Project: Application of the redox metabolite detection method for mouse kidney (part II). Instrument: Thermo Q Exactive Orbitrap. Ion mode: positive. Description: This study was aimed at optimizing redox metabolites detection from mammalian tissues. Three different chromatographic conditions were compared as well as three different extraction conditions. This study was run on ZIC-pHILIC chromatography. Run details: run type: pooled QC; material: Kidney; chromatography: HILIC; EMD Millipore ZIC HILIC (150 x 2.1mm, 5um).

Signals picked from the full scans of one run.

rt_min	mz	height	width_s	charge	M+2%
12.87	810.326	7.8e4	13	-	-
12.87	891.759	6.5e4	9	-	-
12.87	160.181	3.7e4	26	-	-
12.87	142.939	3.5e4	20	-	-
12.87	217.950	3.3e4	13	-	-
12.87	184.920	3.0e4	11	-	-
12.87	183.102	3.0e4	11	-	-
12.91	743.216	1.7e5	28	-	-
12.91	810.871	1.2e5	24	-	-
12.91	156.991	4.2e4	59	-	-
12.91	74.060	2.9e4	9	-	-
12.94	133.097	2.8e5	24	-	-
12.94	810.598	2.8e5	28	-	-
12.94	810.507	1.9e5	35	-	-
12.94	743.049	1.8e5	22	-	-
12.94	132.102	6.8e4	46	-	-
12.94	153.127	3.9e4	94	-	-
12.94	179.064	3.6e4	33	-	-
12.94	492.405	3.5e4	20	-	-
12.94	234.149	3.0e4	31	-	-
12.94	189.123	2.7e4	11	-	-
12.98	743.132	1.9e5	22	-	-
12.98	810.780	1.9e5	20	-	-
12.98	810.689	1.8e5	31	-	-
12.98	810.962	1.1e5	9	-	-
12.98	448.363	4.1e4	24	-	-
12.98	457.158	4.1e4	37	-	-
12.98	257.967	3.8e4	22	-	-
12.98	545.460	3.3e4	33	-	-
12.98	156.102	3.1e4	11	-	-
12.98	152.071	3.0e4	20	-	-
12.98	342.169	2.8e4	17	-	-
13.02	891.658	5.8e4	13	-	-
13.02	116.002	3.9e4	37	-	-
13.02	115.075	3.7e4	11	-	-
13.02	178.035	3.3e4	20	-	-
13.02	197.017	3.1e4	9	-	-
13.02	215.164	2.9e4	26	-	-
13.02	158.913	2.8e4	13	-	-
13.05	177.123	4.3e4	17	-	-
